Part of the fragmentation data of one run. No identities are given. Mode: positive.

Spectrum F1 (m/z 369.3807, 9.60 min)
         m/e         Int.
-------------------------
      95.094         0.12
      97.101         0.08
     107.073         0.14
     109.049         0.07
     109.090         0.16
     126.088         0.08
     126.145         0.11
     135.100         0.17
     137.117         0.11
     147.096         0.08
     147.116         0.07
     154.165         0.07
     161.105         0.10
     161.132         0.10
     163.153         0.09
     175.120         0.08
     189.120         0.11
     189.148         0.19
     190.144         0.10
     201.130         0.09
     203.136         0.10
     203.188         0.16
     207.193         0.07
     211.153         0.10
     219.240         0.12
     226.198         0.10
     229.135         0.07
     229.187         0.12
     233.213         0.19
     243.192         0.14
     259.215         0.14
     259.260         0.07
     260.212         0.07
     287.227         0.19
     355.112         0.09
     369.384         1.00

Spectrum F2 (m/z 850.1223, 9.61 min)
         m/e         Int.
-------------------------
      87.031         0.29
      99.066         0.10
     155.089         0.08
     173.982         0.09
     196.150         0.09
     229.901         0.10
     234.159         0.16
     245.880         0.09
     246.878         0.15
     269.270         0.09
     292.231         0.10
     305.199         0.09
     309.094         0.10
     319.170         0.10
     347.219         0.09
     359.970         0.08
     365.871         0.09
     451.930         0.09
     451.988         0.14
     543.914         0.16
     553.912         0.09
     655.912         0.19
     675.813         0.09
     675.862         0.20
     675.934         0.17
     676.940         0.15
     807.766         0.18
     807.840         0.49
     807.925         1.00
     808.071         0.75
     808.145         0.13
     808.801         0.09
     808.936         0.25
     808.968         0.25
     809.069         0.11
     850.120         0.13

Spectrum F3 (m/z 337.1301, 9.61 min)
         m/e         Int.
-------------------------
     121.113         0.88
     137.040         0.86
     277.141         0.62
     296.305         0.74
     319.174         0.89
     322.271         0.17
     322.940         0.31
     335.051         1.00
     335.151         0.57
     335.255         0.82

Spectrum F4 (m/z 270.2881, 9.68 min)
         m/e         Int.
-------------------------
      97.055         0.16
     109.104         0.19
     213.187         0.06
     235.162         0.18
     253.104         0.14
     255.100         0.12
     270.288         1.00

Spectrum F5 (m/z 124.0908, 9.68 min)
         m/e         Int.
-------------------------
     115.978         0.02
     124.094         1.00

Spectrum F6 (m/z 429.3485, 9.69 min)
         m/e         Int.
-------------------------
     163.108         0.69
     165.064         0.57
     165.098         1.00
     166.076         0.21
     174.075         0.33
     175.121         0.12
     177.100         0.24
     178.067         0.27
     191.074         0.22
     191.116         0.38
     201.129         0.17
     205.107         0.07
     219.101         0.13
     233.157         0.32
     237.165         0.16
     275.140         0.16
     303.180         0.33
     359.972         0.18
     369.226         0.18
     387.342         0.16
     427.243         0.31
     427.329         0.30

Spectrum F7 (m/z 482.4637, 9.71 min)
         m/e         Int.
-------------------------
     117.089         0.12
     203.136         0.10
     215.083         0.09
     226.182         0.33
     226.218         1.00
     227.195         0.18
     241.242         0.10
     244.174         0.13
     244.224         0.47
     245.232         0.11
     254.175         0.06
     254.203         0.13
     254.253         0.14
     254.898         0.05
     257.073         0.07
     271.256         0.12
     272.198         0.14
     272.251         0.14
     275.265         0.06
     282.248         0.11
     337.157         0.09
     363.096         0.09
     453.307         0.05
     462.258         0.03
     480.413         0.09
     480.438         0.07
     480.490         0.09

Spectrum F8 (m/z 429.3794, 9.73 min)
         m/e         Int.
-------------------------
     109.070         0.08
     124.098         0.13
     163.096         0.09
     163.131         0.11
     164.092         0.10
     165.061         0.25
     165.097         0.31
     166.091         0.11
     175.119         0.11
     177.062         0.19
     181.085         0.08
     189.137         0.05
     190.106         0.07
     205.142         0.06
     206.163         0.11
     213.163         0.11
     217.084         0.08
     219.137         0.09
     228.092         0.11
     233.033         0.06
     239.180         0.09
     247.112         0.11
     253.167         0.06
     261.158         0.11
     269.076         0.06
     275.203         0.10
     282.284         0.08
     289.220         0.09
     315.225         0.06
     374.329         0.04
     411.328         0.05
     411.396         0.06
     412.118         0.06
     427.268         0.12
     427.316         0.18
     429.380         1.00

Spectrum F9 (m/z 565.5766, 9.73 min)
         m/e         Int.
-------------------------
      95.083         0.24
      95.101         0.18
     107.092         0.24
     155.059         0.11
     161.095         0.16
     240.160         0.25
     244.147         0.18
     262.250         0.25
     267.226         0.11
     278.297         0.15
     281.247         0.17
     281.294         0.14
     282.224         0.16
     282.271         1.00
     283.271         0.29
     283.307         0.32
     284.297         0.18
     293.294         0.17
     295.228         0.12
     299.291         0.48
     299.340         0.24
     300.277         0.17
     309.260         0.20
     309.312         0.40
     309.354         0.17
     310.303         0.92
     311.275         0.13
     311.326         0.25
     327.346         0.42
     328.289         0.18
     353.262         0.24
     532.604         0.16
     550.506         0.17
     562.314         0.12
     562.523         0.24
     563.574         0.12

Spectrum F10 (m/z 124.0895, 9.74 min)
         m/e         Int.
-------------------------
     106.070         1.00

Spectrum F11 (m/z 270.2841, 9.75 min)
         m/e         Int.
-------------------------
     153.106         0.46
     169.087         0.59
     173.114         0.88
     234.134         0.22
     240.185         0.44
     240.218         1.00
     253.135         0.61
     268.072         0.46

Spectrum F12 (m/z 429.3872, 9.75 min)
         m/e         Int.
-------------------------
      95.021         0.11
     115.085         0.10
     125.082         0.16
     159.107         0.13
     164.072         0.10
     165.084         0.58
     165.095         0.59
     166.086         0.11
     177.062         0.16
     178.144         0.04
     192.097         0.22
     192.876         0.06
     219.117         0.15
     231.124         0.15
     233.145         0.08
     233.204         0.15
     243.146         0.08
     248.172         0.14
     255.089         0.19
     257.172         0.16
     289.230         0.20
     329.077         0.21
     363.833         0.18
     365.306         0.12
     409.300         0.18
     411.218         0.06
     411.382         0.08
     427.207         0.10
     427.272         0.18
     427.340         0.20
     427.408         0.09
     429.382         1.00

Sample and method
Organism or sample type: Homo sapiens
Mass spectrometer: maXis
Preparation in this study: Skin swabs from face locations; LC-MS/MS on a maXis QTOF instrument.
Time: day 1, 0 hours after first use
Treatment: Colgate facial cleanser
Material: facial skin swab
Project: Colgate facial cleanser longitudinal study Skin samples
